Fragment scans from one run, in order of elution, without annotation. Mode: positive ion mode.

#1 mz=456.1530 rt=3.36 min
97.0358(3)
142.0692(3)
160.0665(3)
160.0837(4)
171.0947(100)
172.0959(6)
173.0988(3)
175.0273(3)
199.0829(16)
200.0624(3)
200.0897(6)
224.0824(4)
277.1444(3)
281.1644(31)
282.1672(7)
309.1626(12)
310.1303(3)
346.0794(10)

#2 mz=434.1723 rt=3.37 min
160.0825(4)
171.0954(100)
172.0974(11)
199.0874(15)
281.1668(31)
282.1685(3)
309.1605(5)
324.1029(35)
325.1032(6)
326.0956(4)
434.1724(2)

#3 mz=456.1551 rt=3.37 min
116.0566(6)
126.0223(5)
132.9976(5)
149.1389(5)
168.1092(8)
171.0530(5)
171.0961(100)
172.1043(18)
199.0393(6)
199.0888(18)
205.0898(5)
281.1656(23)
282.1746(5)
309.1639(7)
310.1607(5)
346.0820(8)
396.0495(8)
456.1566(5)

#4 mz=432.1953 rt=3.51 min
164.0568(10)
176.0553(45)
177.0606(8)
188.0520(8)
205.0762(13)
233.0756(100)
234.0789(18)
251.0839(16)
259.0896(16)
276.1204(11)
277.1059(9)
294.1286(10)
305.0955(28)
322.1213(37)
323.1274(14)
324.1195(7)
343.1489(13)
351.1674(19)

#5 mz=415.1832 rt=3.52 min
110.0681(7)
153.0300(7)
171.1018(12)
190.0789(13)
199.0768(6)
209.0198(7)
219.0998(11)
225.0816(7)
337.1046(12)
337.1475(43)
339.1554(8)
343.1366(7)
383.1070(14)
383.1590(100)
384.1621(16)
397.1755(64)
398.1794(21)
415.1872(48)

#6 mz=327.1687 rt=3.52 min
132.0831(8)
142.0706(15)
144.0852(7)
146.0647(13)
152.0673(9)
153.0712(7)
160.0801(13)
171.0939(34)
189.0997(10)
201.1045(6)
203.1183(36)
217.0982(100)
218.1027(20)
229.0906(9)
233.0355(14)
251.0503(15)
281.1697(6)
311.1715(24)

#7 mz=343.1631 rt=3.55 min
132.0917(10)
146.0659(12)
158.0634(32)
159.0454(8)
159.0704(6)
160.0793(54)
161.0883(9)
169.0806(11)
171.0951(8)
176.0739(100)
177.0786(15)
187.0865(9)
199.0789(10)
215.0820(10)
217.0940(8)
219.1090(7)
233.0894(11)
327.0763(11)

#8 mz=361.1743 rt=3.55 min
111.0900(3)
120.0856(9)
130.0693(9)
132.0827(6)
133.0906(5)
146.0651(7)
158.0633(24)
159.0495(6)
160.0821(3)
169.0795(6)
171.0968(5)
176.0741(100)
177.0762(5)
187.0858(12)
188.0842(4)
197.0650(4)
215.0849(13)
233.0912(6)

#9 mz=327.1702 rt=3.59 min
132.0869(4)
142.0692(17)
143.0726(3)
146.0650(3)
146.1024(4)
160.0787(22)
171.0948(26)
172.0968(3)
174.0969(7)
201.1032(2)
203.1195(21)
217.0989(100)
218.1019(15)
327.1714(4)

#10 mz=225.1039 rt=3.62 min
103.0533(7)
115.0565(13)
117.0737(10)
142.0704(12)
143.0784(20)
144.0827(46)
145.0885(6)
155.0602(6)
160.0821(12)
170.1053(4)
181.0830(5)
182.0653(8)
182.0851(14)
195.1009(4)
197.1097(100)
198.1079(9)
210.0861(10)
225.1059(39)

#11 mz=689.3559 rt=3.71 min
146.0637(23)
160.0797(8)
182.1210(9)
187.0896(6)
189.1069(13)
217.0997(20)
218.1054(3)
256.1329(12)
299.1726(8)
300.1789(3)
327.1696(100)
328.1719(21)
329.1749(3)
343.1640(3)
345.1782(3)
367.1696(3)

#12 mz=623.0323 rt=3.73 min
287.9450(4)
289.9417(8)
329.9582(5)
331.9507(12)
351.9621(12)
353.9571(5)
371.9712(5)
393.9688(25)
413.9771(11)
415.9719(14)
455.9864(18)
457.9854(9)
475.9916(24)
477.9915(43)
540.0042(99)
541.0089(13)
558.0160(39)
623.0312(100)

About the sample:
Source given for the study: animalia
Mass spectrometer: maXis
Preparation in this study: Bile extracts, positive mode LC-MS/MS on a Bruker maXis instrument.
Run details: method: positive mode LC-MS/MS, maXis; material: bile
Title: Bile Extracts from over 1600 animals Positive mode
